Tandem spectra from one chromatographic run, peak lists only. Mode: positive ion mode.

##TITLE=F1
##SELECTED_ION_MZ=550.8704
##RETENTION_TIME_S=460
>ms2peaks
101.0848, 5798 | 139.1114, 5199 | 152.0670, 6999
200.1248, 7598 | 200.9529, 10000 | 229.1433, 5997
258.1619, 5199 | 281.9052, 6400 | 297.3354, 4600
337.0977, 4398 | 417.2440, 5798 | 418.7609, 4798
466.3457, 5997 | 481.2808, 4199 | 505.2255, 7200
516.2619, 7396 | 530.3442, 9395 | 530.8591, 8197
533.3245, 4398 | 547.4016, 4798 | 547.4445, 4600
548.3857, 4398

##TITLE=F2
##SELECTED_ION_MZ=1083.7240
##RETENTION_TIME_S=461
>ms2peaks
87.0446, 10000 | 90.9777, 2827 | 158.9610, 2928
184.8910, 4949 | 185.8857, 2726 | 226.9523, 8077
238.0061, 3535 | 241.1031, 3130 | 337.1076, 3535
413.8914, 2726 | 421.2239, 3029 | 430.9006, 3029
433.0092, 3029 | 629.8266, 2625 | 678.7247, 2827
776.7228, 2928 | 809.1916, 2726 | 816.7667, 2625
930.3279, 2928 | 1037.6956, 5958 | 1079.7733, 2827
1080.7391, 3231

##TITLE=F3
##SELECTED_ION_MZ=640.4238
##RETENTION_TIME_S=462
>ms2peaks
226.9504, 3225 | 227.9529, 1693 | 233.1227, 1693
265.1651, 1693 | 275.1671, 1693 | 283.2608, 1693
313.2018, 2178 | 331.2328, 2581 | 337.0521, 1693
341.1308, 2017 | 365.1375, 1693 | 409.1054, 1936
437.1942, 1936 | 478.0226, 2258 | 504.8598, 2097
527.8398, 2419 | 576.6271, 1774 | 612.8349, 2661
634.0577, 2419 | 637.3218, 1774 | 638.4157, 2500
640.4225, 10000

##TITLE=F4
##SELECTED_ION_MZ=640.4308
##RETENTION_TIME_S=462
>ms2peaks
99.0791, 826 | 175.1296, 1071 | 176.9886, 795
216.9273, 703 | 246.8784, 856 | 255.0108, 734
272.1711, 795 | 272.9075, 703 | 283.2588, 978
312.8661, 734 | 360.2502, 765 | 366.1472, 795
514.8116, 887 | 531.1840, 1040 | 595.1368, 734
596.7801, 856 | 603.0533, 826 | 606.3461, 917
615.0651, 1009 | 627.5347, 887 | 632.4582, 1071
640.4266, 10000

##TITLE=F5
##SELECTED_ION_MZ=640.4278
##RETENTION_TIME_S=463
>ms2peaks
102.9947, 1538 | 128.9490, 732 | 129.9878, 1062
157.1052, 989 | 175.1306, 842 | 184.8863, 769
226.9526, 842 | 244.1643, 1025 | 301.1662, 732
314.8583, 806 | 334.1477, 769 | 365.1513, 1648
380.8523, 1172 | 387.0371, 916 | 389.2716, 916
458.8451, 989 | 474.7945, 806 | 526.8447, 1025
543.3737, 1025 | 631.4550, 769 | 637.1868, 1025
640.4241, 10000

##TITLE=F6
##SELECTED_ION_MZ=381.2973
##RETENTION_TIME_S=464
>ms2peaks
90.9800, 457 | 158.9605, 474 | 179.1157, 588
246.8752, 523 | 301.1712, 605 | 325.0425, 409
326.8038, 409 | 334.7719, 278 | 334.9221, 294
338.8568, 261 | 379.1581, 376 | 381.3003, 10000

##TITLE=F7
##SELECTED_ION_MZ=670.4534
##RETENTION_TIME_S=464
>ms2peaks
90.9730, 1030 | 120.9892, 698 | 128.9547, 731
204.1552, 1063 | 226.9445, 1561 | 243.9422, 1229
247.0854, 698 | 270.8680, 698 | 328.2079, 797
337.0927, 1229 | 348.7922, 764 | 355.0971, 930
362.9259, 964 | 366.1367, 698 | 383.2956, 964
503.0094, 897 | 632.8997, 1163 | 640.9339, 1262
644.9429, 764 | 647.7433, 930 | 659.4818, 1229
670.4520, 10000

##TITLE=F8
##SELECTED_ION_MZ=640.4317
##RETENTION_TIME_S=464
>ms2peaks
101.0956, 613 | 120.9842, 951 | 128.9542, 1411
158.9631, 767 | 186.8884, 644 | 200.9383, 644
216.9211, 706 | 221.9239, 1288 | 226.9497, 613
239.0697, 675 | 242.8493, 675 | 244.1668, 859
258.9155, 675 | 280.8522, 644 | 280.8997, 736
340.1171, 828 | 429.8586, 859 | 569.3470, 644
594.7947, 767 | 637.9474, 706 | 638.4520, 644
640.4298, 10000

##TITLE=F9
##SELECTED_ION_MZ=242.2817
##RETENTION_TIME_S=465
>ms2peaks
85.1026, 1456 | 93.0669, 633 | 135.9971, 422
158.1168, 443 | 182.1584, 464 | 185.8923, 506
197.9901, 548 | 242.2827, 10000

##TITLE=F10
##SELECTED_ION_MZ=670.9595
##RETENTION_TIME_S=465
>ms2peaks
80.9491, 482 | 184.8926, 396 | 216.9252, 568
226.9475, 603 | 243.9444, 413 | 312.3001, 430
313.0615, 447 | 356.0547, 465 | 471.0121, 465
545.2524, 413 | 589.8488, 534 | 625.1763, 413
626.9684, 516 | 630.9664, 568 | 640.4347, 465
644.6337, 447 | 659.9484, 447 | 661.0101, 413
668.4252, 430 | 668.4822, 671 | 669.4285, 499
670.9542, 10000

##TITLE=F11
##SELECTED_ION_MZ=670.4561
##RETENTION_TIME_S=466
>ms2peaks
117.0928, 699 | 150.0963, 211 | 216.9223, 359
226.9530, 638 | 227.1292, 180 | 235.0532, 242
249.1288, 180 | 258.9568, 266 | 302.2126, 328
331.2210, 371 | 337.1129, 291 | 338.1030, 297
409.9335, 186 | 469.7948, 198 | 604.8666, 248
659.4310, 186 | 659.9990, 211 | 667.4324, 310
667.9791, 557 | 668.1796, 242 | 668.4808, 477
670.4562, 10000

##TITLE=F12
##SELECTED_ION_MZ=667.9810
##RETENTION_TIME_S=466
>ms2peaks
90.9745, 2273 | 101.0966, 3181 | 115.0740, 3000
117.0881, 2363 | 118.0957, 3000 | 175.1033, 2817
175.1316, 4182 | 177.1160, 2727 | 184.8037, 2181
200.9498, 3728 | 215.1128, 2817 | 226.9538, 6909
273.1857, 2637 | 294.9331, 2181 | 379.0574, 3728
389.2691, 2455 | 396.8830, 2181 | 429.2775, 4546
584.0359, 2363 | 659.4653, 2363 | 666.4603, 2181
667.9851, 10000

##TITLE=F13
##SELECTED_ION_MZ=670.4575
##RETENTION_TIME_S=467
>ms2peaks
117.0947, 210 | 175.1385, 141 | 186.1232, 164
215.1434, 172 | 226.9507, 248 | 233.1815, 179
234.1742, 107 | 244.1665, 286 | 283.2661, 122
365.1412, 130 | 400.8401, 126 | 414.8715, 118
430.9167, 114 | 503.6871, 99 | 519.2707, 99
563.8945, 126 | 603.4601, 126 | 659.1494, 145
659.4635, 244 | 667.9754, 553 | 668.4725, 274
670.4579, 10000

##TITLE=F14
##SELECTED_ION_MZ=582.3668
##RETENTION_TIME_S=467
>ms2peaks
81.0946, 723 | 87.0461, 1893 | 149.0622, 638
158.9641, 596 | 186.9127, 532 | 200.1164, 1000
216.9245, 681 | 229.1452, 638 | 240.9050, 511
244.8608, 532 | 252.1699, 681 | 267.1612, 979
287.6812, 638 | 325.2899, 596 | 328.8021, 532
417.2329, 511 | 523.6031, 511 | 559.8636, 1234
562.7848, 617 | 580.3571, 702 | 580.3972, 723
582.3679, 10000

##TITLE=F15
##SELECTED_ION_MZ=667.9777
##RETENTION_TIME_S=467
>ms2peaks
77.0591, 3821 | 115.0738, 3933 | 117.0899, 4382
140.0693, 3596 | 175.1392, 7642 | 215.1445, 4158
224.8892, 2922 | 226.9520, 7979 | 228.9557, 4495
244.8654, 3147 | 329.1931, 3484 | 331.2253, 3596
366.8223, 3596 | 380.0793, 3372 | 380.8122, 3035
390.2272, 3372 | 535.1010, 4382 | 583.2399, 3147
659.4672, 3596 | 659.9747, 3035 | 661.4770, 3596
667.9767, 10000

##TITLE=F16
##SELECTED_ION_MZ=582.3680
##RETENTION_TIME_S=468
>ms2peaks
87.0418, 942 | 90.9769, 301 | 128.9582, 282
132.9738, 292 | 158.9667, 525 | 200.1211, 816
203.1309, 525 | 204.9206, 262 | 226.9569, 544
229.1415, 554 | 229.9362, 399 | 243.8939, 340
261.0854, 311 | 285.1720, 331 | 328.8279, 369
341.1889, 331 | 457.2733, 369 | 559.3716, 544
560.3614, 418 | 579.9086, 272 | 580.4003, 340
582.3681, 10000

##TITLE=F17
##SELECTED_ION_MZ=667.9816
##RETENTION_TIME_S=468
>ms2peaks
118.0916, 3044 | 157.1227, 2717 | 161.0202, 4021
164.9226, 4673 | 175.1361, 4890 | 177.1343, 3262
244.1572, 3479 | 244.9387, 3914 | 264.9383, 4021
270.6998, 2827 | 326.8993, 3369 | 329.2018, 2717
331.7269, 2827 | 337.0982, 6958 | 338.1086, 2610
498.9258, 3804 | 520.2640, 2827 | 525.0617, 2827
528.9942, 2610 | 659.6708, 3044 | 665.9481, 3479
667.9816, 10000

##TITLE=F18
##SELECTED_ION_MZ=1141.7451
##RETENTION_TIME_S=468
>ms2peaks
87.0438, 1042 | 168.0738, 435 | 216.9168, 449
226.9493, 1940 | 260.9096, 383 | 337.1086, 396
388.0934, 435 | 497.1777, 317 | 572.7275, 383
583.7818, 369 | 591.0345, 343 | 663.8013, 356
727.3629, 303 | 771.4103, 303 | 936.6670, 330
1045.8080, 317 | 1080.2198, 383 | 1085.3359, 396
1091.3225, 435 | 1095.7223, 501 | 1095.7593, 541
1141.7427, 10000

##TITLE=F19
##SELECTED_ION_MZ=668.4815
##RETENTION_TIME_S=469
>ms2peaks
90.9752, 2142 | 101.0953, 1984 | 117.0931, 2698
135.0013, 2937 | 175.1309, 10000 | 182.8946, 3015
215.1449, 7461 | 216.9228, 1904 | 226.9467, 3174
233.1693, 1825 | 239.0891, 2142 | 244.1673, 3967
288.9227, 1984 | 349.2559, 2063 | 488.8205, 2539
493.4515, 1984 | 505.3578, 1825 | 554.7942, 2460
603.4131, 1904 | 606.2963, 3254 | 612.1758, 2063
665.3793, 4048

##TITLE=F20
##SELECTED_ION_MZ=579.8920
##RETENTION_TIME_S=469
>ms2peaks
87.0440, 10000 | 145.0834, 3818 | 191.0689, 2273
200.1180, 2273 | 203.1361, 3818 | 226.9489, 5093
229.1368, 4363 | 239.9613, 2455 | 326.8877, 2091
337.1099, 2363 | 343.1956, 2910 | 349.2230, 2910
362.9227, 2091 | 395.8489, 3091 | 524.3151, 2637
532.0919, 3000 | 538.9043, 2455 | 545.8617, 2455
559.8630, 4910 | 576.9625, 2637 | 577.3935, 3274
579.8998, 5181

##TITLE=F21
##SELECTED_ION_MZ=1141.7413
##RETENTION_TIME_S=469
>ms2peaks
82.9451, 317 | 128.9311, 534 | 145.0883, 418
226.9545, 1371 | 227.1238, 361 | 264.9240, 346
301.0771, 361 | 337.0964, 635 | 421.1265, 346
457.1983, 418 | 474.7280, 375 | 660.8033, 375
689.2162, 390 | 1041.2772, 375 | 1055.5548, 346
1064.3654, 332 | 1075.5453, 390 | 1095.7576, 1169
1121.8235, 462 | 1137.7754, 592 | 1137.9093, 404
1141.7437, 10000

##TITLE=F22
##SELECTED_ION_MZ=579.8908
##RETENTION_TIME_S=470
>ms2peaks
87.0472, 10000 | 90.9795, 3333 | 145.0893, 3242
186.9164, 2703 | 200.1286, 3333 | 200.9481, 3604
223.0556, 3513 | 226.9487, 6846 | 229.1448, 6665
233.1710, 2612 | 258.1650, 6846 | 261.1692, 3965
287.1446, 2703 | 299.1531, 2703 | 376.9542, 3333
399.2316, 3242 | 487.7913, 2703 | 530.3405, 2703
533.8231, 2703 | 559.3736, 4685 | 559.8594, 2703
579.8884, 7568

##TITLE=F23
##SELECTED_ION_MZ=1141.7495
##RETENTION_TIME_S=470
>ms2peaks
204.1326, 779 | 216.9198, 1075 | 226.1205, 672
226.9533, 699 | 346.0092, 618 | 390.9331, 806
448.6987, 699 | 454.1847, 645 | 464.8339, 968
494.8502, 618 | 662.8016, 672 | 701.4841, 941
716.7618, 914 | 896.7389, 806 | 976.0397, 672
1010.8044, 618 | 1075.0691, 968 | 1095.7269, 1801
1125.2089, 672 | 1137.7864, 1156 | 1138.1046, 860
1141.7346, 10000

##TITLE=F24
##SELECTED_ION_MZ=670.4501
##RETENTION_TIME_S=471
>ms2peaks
117.0968, 208 | 122.0154, 208 | 172.0082, 189
174.9559, 177 | 175.1338, 587 | 186.1214, 227
200.9500, 221 | 206.0572, 189 | 215.1517, 410
226.9494, 625 | 244.1634, 265 | 331.2126, 189
469.5334, 259 | 469.9164, 246 | 646.4076, 221
651.7035, 378 | 658.9489, 183 | 660.4727, 259
666.9669, 252 | 667.9843, 316 | 668.4818, 593
670.4565, 10000

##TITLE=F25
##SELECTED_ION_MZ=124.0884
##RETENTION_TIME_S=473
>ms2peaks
83.0596, 10000 | 121.9624, 6129

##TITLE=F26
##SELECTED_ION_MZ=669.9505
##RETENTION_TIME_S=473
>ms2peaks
90.9762, 2189 | 117.0848, 1591 | 119.9506, 1443
170.1439, 3632 | 191.9994, 1243 | 200.9539, 1940
226.9535, 2239 | 272.9849, 1393 | 294.9314, 1742
312.8390, 1293 | 313.3135, 1095 | 337.1097, 1293
362.9214, 2089 | 526.8519, 1095 | 597.3733, 1293
604.8929, 1343 | 625.3581, 2289 | 666.2052, 1591
667.4716, 2338 | 667.7816, 1742 | 667.9810, 1940
669.9476, 10000

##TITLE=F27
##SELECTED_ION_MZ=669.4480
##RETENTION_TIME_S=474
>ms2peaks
99.0805, 1133 | 145.0066, 1190 | 175.1364, 850
186.1273, 765 | 195.1414, 680 | 200.9511, 1274
226.9467, 2181 | 233.1663, 680 | 233.1821, 963
260.8517, 878 | 268.9612, 1587 | 337.1117, 1190
359.9860, 878 | 393.9763, 708 | 404.8677, 906
445.2729, 850 | 447.2475, 708 | 599.1008, 906
603.4312, 708 | 666.6348, 991 | 666.9684, 2437
669.4407, 10000

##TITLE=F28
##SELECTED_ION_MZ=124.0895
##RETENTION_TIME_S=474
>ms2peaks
83.0598, 571 | 124.0870, 10000

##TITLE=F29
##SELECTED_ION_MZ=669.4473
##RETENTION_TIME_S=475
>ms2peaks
164.9279, 840 | 200.9535, 986 | 215.1412, 580
226.8726, 609 | 226.9379, 724 | 227.9478, 782
232.1504, 580 | 268.9629, 1044 | 275.1586, 638
311.2116, 1160 | 311.2998, 1102 | 337.0993, 724
353.0694, 754 | 354.0862, 667 | 429.2790, 638
448.7388, 724 | 605.4310, 724 | 619.4066, 667
647.1584, 782 | 666.4372, 638 | 666.6371, 696
669.4559, 10000

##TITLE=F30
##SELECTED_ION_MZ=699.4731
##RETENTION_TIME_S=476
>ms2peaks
90.9796, 386 | 117.0943, 648 | 186.8900, 401
215.1471, 695 | 226.9497, 1605 | 234.1548, 540
240.9207, 447 | 273.1940, 417 | 312.8678, 401
337.0701, 648 | 337.1038, 1991 | 349.7307, 386
398.8448, 401 | 400.3131, 479 | 430.9186, 2500
464.8100, 401 | 660.9488, 447 | 670.4477, 540
695.6243, 432 | 696.6566, 447 | 697.5038, 710
699.4786, 10000

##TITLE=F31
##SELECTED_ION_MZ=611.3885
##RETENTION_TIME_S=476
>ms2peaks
90.9836, 897 | 133.9740, 590 | 158.9633, 743
166.9157, 615 | 184.8853, 1154 | 200.9503, 1948
216.9182, 513 | 239.1589, 846 | 252.8678, 615
306.8990, 538 | 316.9848, 513 | 324.9494, 667
350.8977, 615 | 354.0891, 718 | 384.9325, 667
390.8763, 692 | 390.9441, 615 | 392.8474, 590
405.7411, 564 | 609.3575, 846 | 609.4150, 1205
611.3933, 10000

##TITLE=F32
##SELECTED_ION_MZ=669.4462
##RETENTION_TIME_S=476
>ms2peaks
115.0738, 1302 | 134.9986, 1875 | 226.9509, 2864
227.2121, 1510 | 253.1969, 1146 | 312.3118, 1459
327.1381, 1302 | 354.7895, 1302 | 362.9294, 1459
386.3986, 1250 | 390.1750, 1406 | 430.9066, 1302
437.1604, 1250 | 438.9705, 1510 | 447.3150, 1302
464.7081, 1875 | 552.7739, 1250 | 663.1859, 2135
666.6476, 2031 | 666.9745, 1198 | 667.4896, 1562
669.4503, 10000

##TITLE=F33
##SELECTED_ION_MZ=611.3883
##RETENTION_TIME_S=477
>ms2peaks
87.0410, 645 | 88.0486, 322 | 111.1163, 367
158.9634, 322 | 184.8723, 300 | 200.1206, 555
200.9578, 656 | 202.2164, 278 | 226.9479, 711
288.9269, 444 | 336.9241, 756 | 337.0724, 356
337.1050, 600 | 476.2695, 345 | 517.3141, 333
557.2434, 356 | 584.2971, 333 | 589.8787, 311
608.7768, 300 | 608.9050, 444 | 609.3362, 411
611.3881, 10000

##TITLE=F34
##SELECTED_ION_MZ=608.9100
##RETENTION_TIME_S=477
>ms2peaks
80.9512, 1826 | 87.0444, 4175 | 90.9661, 2435
101.0700, 1913 | 158.9566, 2087 | 185.8890, 2261
200.9565, 3740 | 226.9332, 2347 | 229.1309, 2261
244.1639, 2435 | 297.1375, 2869 | 301.1659, 1740
302.8436, 1913 | 316.8944, 2522 | 338.0972, 1740
368.8440, 2087 | 395.2417, 2869 | 398.8578, 2174
588.3619, 1826 | 588.8979, 3999 | 590.7093, 3826
608.9124, 10000

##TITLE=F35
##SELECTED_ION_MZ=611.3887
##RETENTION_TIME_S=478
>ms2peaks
87.0428, 435 | 134.0919, 252 | 139.0733, 308
200.9536, 428 | 226.9504, 568 | 287.1952, 231
336.9260, 385 | 337.1028, 273 | 346.7393, 238
404.9182, 483 | 487.3153, 210 | 559.3655, 210
573.3545, 301 | 588.3823, 715 | 588.9067, 196
589.8815, 224 | 600.8921, 196 | 608.8468, 273
608.9144, 827 | 609.3581, 392 | 609.4130, 722
611.3876, 10000

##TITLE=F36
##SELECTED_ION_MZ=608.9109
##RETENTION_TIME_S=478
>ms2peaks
81.0302, 2896 | 82.9467, 1530 | 87.0451, 10000
90.9757, 3115 | 128.9532, 2732 | 182.1300, 1803
186.9498, 1968 | 200.9558, 1530 | 204.0875, 1639
225.1508, 1968 | 229.1447, 1530 | 258.1074, 2405
336.9359, 3115 | 337.0728, 2732 | 337.1040, 2186
351.6868, 1694 | 404.9174, 1530 | 411.0683, 2515
541.8124, 1748 | 588.3767, 2295 | 605.3755, 2732
608.9101, 9126

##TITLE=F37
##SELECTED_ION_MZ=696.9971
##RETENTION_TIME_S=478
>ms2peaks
80.9516, 3333 | 81.0280, 4941 | 158.9681, 3333
175.1343, 5864 | 184.8836, 3909 | 216.9183, 4253
226.9509, 7358 | 237.1784, 4023 | 244.8708, 4023
271.1498, 4138 | 273.1843, 3562 | 291.8688, 3218
311.0668, 3218 | 311.2905, 2988 | 335.2262, 2988
337.1073, 10000 | 362.9331, 4827 | 427.8566, 3679
584.7575, 3447 | 624.9225, 4368 | 689.5287, 4253
696.9914, 6094

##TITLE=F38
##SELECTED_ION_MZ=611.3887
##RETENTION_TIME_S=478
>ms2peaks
81.0331, 193 | 87.0444, 909 | 158.9684, 118
198.0860, 197 | 200.1257, 319 | 200.9499, 394
203.1272, 205 | 226.9592, 118 | 234.9255, 126
258.1649, 398 | 283.2627, 126 | 316.7087, 130
337.1110, 201 | 337.9272, 169 | 341.1923, 146
357.1774, 157 | 401.0148, 146 | 605.6651, 161
608.9158, 394 | 609.3599, 185 | 609.4171, 1216
611.3876, 10000

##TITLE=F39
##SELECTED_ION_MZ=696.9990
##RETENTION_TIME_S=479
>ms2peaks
83.9526, 3998 | 87.0436, 6766 | 99.0795, 4459
101.0615, 5231 | 117.0873, 10000 | 120.9871, 4769
186.1250, 4308 | 216.1488, 6154 | 226.9481, 7076
233.1754, 5999 | 254.8988, 4921 | 337.1016, 3846
343.2250, 6154 | 365.1302, 5692 | 429.2865, 4153
635.0767, 3998 | 645.8953, 4153 | 688.4776, 7076
692.0251, 4153 | 692.3311, 4308 | 693.4345, 4459
694.4432, 7534

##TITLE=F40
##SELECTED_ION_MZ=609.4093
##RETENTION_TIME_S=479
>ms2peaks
87.0451, 6440 | 90.0700, 4153 | 139.0739, 1949
200.9555, 6440 | 226.9527, 3306 | 229.1394, 4407
258.1751, 2542 | 283.2119, 3389 | 287.6902, 3389
306.9165, 4238 | 316.1948, 5508 | 336.9240, 2795
337.0966, 4832 | 346.7800, 2119 | 456.8383, 2966
523.9752, 2203 | 543.3516, 2542 | 574.3869, 2712
588.3771, 2288 | 606.4127, 2203 | 606.8353, 2119
609.4113, 10000

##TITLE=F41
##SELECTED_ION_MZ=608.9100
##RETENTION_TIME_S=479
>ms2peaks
87.0424, 10000 | 198.0748, 1393 | 200.9528, 3879
203.1289, 1294 | 258.1599, 1443 | 331.7215, 1343
336.9178, 3533 | 337.1026, 2886 | 472.8072, 1542
472.9016, 2388 | 473.2838, 1393 | 486.8559, 1940
514.8854, 1393 | 515.3184, 1592 | 565.3771, 2239
565.9180, 2140 | 588.2471, 1393 | 588.3963, 2339
589.3495, 1343 | 591.5709, 1940 | 606.4213, 1443
608.9180, 7114

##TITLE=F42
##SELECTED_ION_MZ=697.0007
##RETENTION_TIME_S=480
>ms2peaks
117.0887, 7500 | 175.1322, 6001 | 202.8821, 3301
215.1145, 3701 | 215.1454, 5098 | 216.9126, 3401
226.9547, 2900 | 244.1411, 3101 | 244.1674, 7300
273.1880, 4399 | 337.1046, 7500 | 338.0867, 2900
354.8512, 2900 | 505.3493, 4299 | 611.4003, 4700
649.4152, 3101 | 686.0204, 3101 | 686.6810, 3000
688.9063, 4199 | 689.4843, 5098 | 694.4474, 3799
697.0008, 10000

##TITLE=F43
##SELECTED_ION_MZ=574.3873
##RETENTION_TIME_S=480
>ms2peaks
87.0433, 1405 | 97.1014, 717 | 99.0822, 937
157.1229, 579 | 186.9116, 1212 | 200.9519, 717
204.9017, 688 | 206.1368, 799 | 226.9522, 606
233.1765, 717 | 242.8736, 854 | 254.8983, 606
296.1904, 744 | 326.8281, 688 | 327.1819, 799
337.1223, 854 | 349.8051, 634 | 372.1618, 799
374.9038, 606 | 480.7653, 717 | 572.5217, 606
574.3909, 10000

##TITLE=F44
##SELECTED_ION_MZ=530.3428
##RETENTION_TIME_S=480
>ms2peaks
99.0856, 887 | 115.0769, 1040 | 158.9655, 489
177.1205, 1101 | 184.8886, 1560 | 224.9536, 520
226.9525, 1223 | 254.1531, 551 | 256.9616, 1101
290.9829, 642 | 329.1924, 642 | 346.7798, 612
346.9828, 887 | 403.2165, 642 | 428.0403, 551
429.2779, 765 | 507.8328, 551 | 527.8555, 1467
530.3385, 10000

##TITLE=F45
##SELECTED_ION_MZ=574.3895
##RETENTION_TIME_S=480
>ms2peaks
81.0307, 399 | 87.0460, 494 | 106.9497, 399
157.1337, 570 | 158.9489, 418 | 184.8882, 1312
255.9004, 627 | 295.1941, 380 | 322.7216, 532
336.8338, 399 | 337.1028, 723 | 346.8257, 627
365.1401, 380 | 372.8149, 418 | 378.8115, 361
380.9893, 608 | 462.7883, 380 | 475.2761, 418
497.7856, 551 | 499.3224, 380 | 526.8599, 684
574.3879, 10000

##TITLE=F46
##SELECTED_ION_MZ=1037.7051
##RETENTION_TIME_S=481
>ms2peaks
158.9625, 1392 | 200.9542, 971 | 217.0140, 906
218.9208, 777 | 226.9468, 2072 | 312.8335, 777
347.7857, 777 | 352.9081, 745 | 401.2515, 745
430.9275, 939 | 446.8826, 809 | 557.7828, 809
621.7513, 842 | 649.2726, 745 | 774.7324, 745
839.6820, 745 | 882.5251, 1100 | 892.7800, 971
897.8170, 1198 | 951.8009, 777 | 1034.7970, 777
1037.6968, 10000

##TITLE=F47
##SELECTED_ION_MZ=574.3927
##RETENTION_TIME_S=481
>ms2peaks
81.0298, 398 | 81.0696, 415 | 87.0453, 450
128.9507, 432 | 184.8854, 779 | 186.9195, 536
235.1575, 1298 | 244.9884, 779 | 353.2280, 709
358.9642, 519 | 365.0993, 623 | 369.8801, 484
387.2291, 519 | 424.7799, 432 | 457.1943, 398
486.2779, 415 | 507.0762, 398 | 553.8588, 969
570.9284, 450 | 571.0380, 502 | 571.3979, 415
574.3848, 10000

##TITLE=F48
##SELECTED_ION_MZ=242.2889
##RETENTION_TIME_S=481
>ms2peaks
85.1027, 10000 | 107.9663, 4776

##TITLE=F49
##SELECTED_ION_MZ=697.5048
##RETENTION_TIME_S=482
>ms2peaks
117.0912, 4854 | 158.9697, 2354 | 176.1389, 2279
186.1217, 2279 | 226.9525, 6763 | 233.1785, 5366
244.1752, 3088 | 270.8555, 2206 | 270.9818, 2354
302.7213, 3896 | 311.2985, 2427 | 331.2136, 4412
337.1057, 10000 | 362.9252, 3677 | 423.2752, 2500
430.9098, 3381 | 589.8291, 2427 | 688.4967, 5366
690.5566, 2279 | 694.2651, 3235 | 695.9689, 2573
697.4958, 6763

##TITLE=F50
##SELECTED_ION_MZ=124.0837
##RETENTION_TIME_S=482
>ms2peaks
83.0612, 457 | 124.0866, 10000

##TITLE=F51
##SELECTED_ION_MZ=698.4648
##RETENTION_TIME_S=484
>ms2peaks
81.0305, 618 | 90.9783, 618 | 112.0751, 689
115.0751, 641 | 135.0046, 1116 | 158.9620, 1331
175.1276, 784 | 178.0562, 950 | 200.9321, 736
223.1396, 618 | 223.9241, 689 | 226.9535, 2993
244.1623, 807 | 286.9075, 618 | 337.1049, 1710
338.1105, 1212 | 500.8504, 689 | 559.7494, 665
584.7980, 855 | 688.9854, 760 | 695.9780, 1259
698.4697, 10000

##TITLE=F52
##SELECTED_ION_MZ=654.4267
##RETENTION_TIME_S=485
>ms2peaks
90.9785, 642 | 107.9656, 642 | 185.0872, 436
186.1172, 436 | 337.1044, 10000 | 338.1035, 2734
399.2259, 462 | 654.4265, 2452

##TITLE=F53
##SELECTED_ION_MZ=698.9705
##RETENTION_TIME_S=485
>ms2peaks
81.0313, 1535 | 90.9796, 1535 | 99.0413, 1535
132.9862, 1116 | 184.8896, 1209 | 185.1139, 1628
200.9525, 1209 | 214.0934, 1349 | 226.9509, 4929
273.1841, 1395 | 412.9169, 1581 | 422.8603, 1488
422.9611, 1674 | 430.9093, 2465 | 516.8082, 1395
517.7522, 1256 | 653.7186, 1302 | 655.9402, 1535
688.4827, 1256 | 696.4498, 1256 | 696.4933, 2884
698.9751, 10000

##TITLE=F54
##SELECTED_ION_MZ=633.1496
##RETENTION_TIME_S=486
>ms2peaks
90.9810, 1160 | 113.0607, 603 | 128.9451, 603
158.9639, 3806 | 184.8923, 765 | 200.1208, 1461
226.9498, 5962 | 242.2785, 649 | 254.8982, 812
287.6812, 742 | 362.9235, 2321 | 387.2498, 696
430.9184, 1949 | 465.2486, 673 | 478.7501, 719
498.9073, 1392 | 562.3246, 603 | 591.0177, 603
630.9375, 742 | 631.3977, 719 | 631.4520, 673
633.1525, 10000

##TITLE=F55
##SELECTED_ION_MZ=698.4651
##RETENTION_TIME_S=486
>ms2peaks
131.0997, 1448 | 163.0059, 897 | 175.1346, 759
184.8896, 1310 | 185.8853, 828 | 197.1152, 1000
226.9528, 931 | 233.1482, 966 | 244.1703, 1276
312.1953, 793 | 337.1030, 2000 | 338.0895, 1897
360.8156, 1104 | 362.9303, 1035 | 425.7697, 931
427.8469, 828 | 430.9199, 1241 | 498.9109, 1035
632.0283, 1138 | 694.4466, 793 | 695.8380, 966
698.4731, 10000

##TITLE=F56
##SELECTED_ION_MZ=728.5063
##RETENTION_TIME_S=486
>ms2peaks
117.0729, 6885 | 117.0890, 7705 | 140.0681, 3935
175.1351, 10000 | 184.8883, 8521 | 218.9256, 5410
226.9528, 7046 | 258.1624, 4096 | 268.9619, 3935
320.8749, 7870 | 327.0346, 5571 | 337.0825, 4261
343.7348, 5571 | 481.3519, 4590 | 565.6747, 3935
637.3945, 5245 | 685.4327, 4590 | 699.4778, 4096
725.1656, 8521 | 725.4918, 6065 | 726.0308, 8192
726.5138, 8192

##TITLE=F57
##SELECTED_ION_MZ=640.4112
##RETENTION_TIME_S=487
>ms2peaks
87.0448, 791 | 88.0481, 202 | 145.0833, 231
184.8889, 358 | 186.9049, 231 | 200.0829, 216
200.1187, 373 | 203.1262, 284 | 216.9134, 216
258.1761, 373 | 271.1446, 209 | 314.2018, 298
332.1766, 202 | 364.8543, 209 | 557.1479, 216
617.4010, 963 | 617.9083, 545 | 618.2489, 246
637.9431, 530 | 638.1819, 231 | 638.4361, 1268
640.4098, 10000

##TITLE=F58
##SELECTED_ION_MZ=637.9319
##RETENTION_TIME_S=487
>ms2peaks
87.0428, 9582 | 117.0912, 2569 | 124.9415, 2431
158.9677, 2846 | 216.9263, 2362 | 226.9547, 4723
229.1392, 2569 | 313.7281, 2291 | 329.2463, 2638
403.7583, 1805 | 414.2992, 1944 | 415.0551, 2500
430.8312, 1944 | 609.8641, 2638 | 617.4039, 3540
620.7570, 1944 | 633.4929, 2846 | 633.7851, 2153
635.1409, 5556 | 635.4951, 4862 | 636.4114, 2291
637.9311, 10000

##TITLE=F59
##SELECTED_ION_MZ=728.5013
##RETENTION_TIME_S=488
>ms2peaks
87.0459, 380 | 117.0929, 260 | 184.8844, 408
215.1430, 306 | 226.9602, 324 | 233.1727, 537
244.1599, 287 | 252.8851, 297 | 273.1777, 260
388.8667, 315 | 447.2904, 380 | 456.8382, 260
477.3379, 324 | 634.5934, 278 | 707.1894, 306
724.5980, 565 | 725.6141, 491 | 725.8050, 389
726.0238, 408 | 726.4697, 315 | 726.5149, 297
728.4973, 10000

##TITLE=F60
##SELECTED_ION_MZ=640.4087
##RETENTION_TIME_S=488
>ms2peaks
87.0439, 751 | 88.0469, 179 | 200.1142, 118
204.1276, 114 | 229.1435, 244 | 252.8737, 121
283.2675, 102 | 299.1508, 108 | 313.1945, 108
316.6837, 96 | 322.8875, 99 | 406.9096, 99
458.8656, 108 | 570.6439, 105 | 591.3665, 105
617.4070, 352 | 617.9052, 241 | 632.1244, 96
636.3875, 102 | 637.9360, 718 | 638.4345, 319
640.4102, 10000

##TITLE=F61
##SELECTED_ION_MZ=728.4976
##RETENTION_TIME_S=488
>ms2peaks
117.0925, 296 | 186.1135, 244 | 186.9112, 192
218.9201, 244 | 225.0586, 197 | 252.8771, 534
273.1908, 412 | 322.8799, 157 | 329.2367, 163
386.9830, 174 | 418.2831, 168 | 591.8918, 174
592.8333, 203 | 596.7512, 163 | 662.4614, 180
699.4844, 168 | 717.5033, 285 | 724.6108, 488
725.6030, 383 | 726.0252, 383 | 726.5232, 726
728.4982, 10000

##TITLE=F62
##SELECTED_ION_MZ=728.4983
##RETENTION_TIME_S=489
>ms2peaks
108.0854, 122 | 117.0914, 468 | 175.1315, 334
176.1320, 182 | 185.8863, 112 | 186.1240, 158
215.1453, 134 | 226.9520, 134 | 233.1732, 152
234.1853, 118 | 244.1617, 173 | 320.8621, 176
331.2130, 131 | 337.1050, 134 | 596.8489, 118
717.5198, 131 | 721.5377, 128 | 724.6007, 228
725.6093, 131 | 726.0241, 811 | 726.5187, 629
728.5001, 10000

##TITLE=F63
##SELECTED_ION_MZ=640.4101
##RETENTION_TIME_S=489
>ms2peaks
87.0432, 576 | 156.0897, 183 | 175.1352, 194
186.1233, 168 | 216.9260, 257 | 229.1314, 304
258.1665, 288 | 280.2605, 152 | 288.9539, 183
316.1962, 189 | 368.8822, 173 | 404.8888, 152
461.3104, 204 | 503.4153, 173 | 538.8481, 231
554.3108, 162 | 617.3954, 157 | 617.9138, 341
637.7311, 152 | 637.9378, 524 | 638.4260, 440
640.4080, 10000

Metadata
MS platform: maXis
Run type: blank
Project: Danone fermentation study
Repository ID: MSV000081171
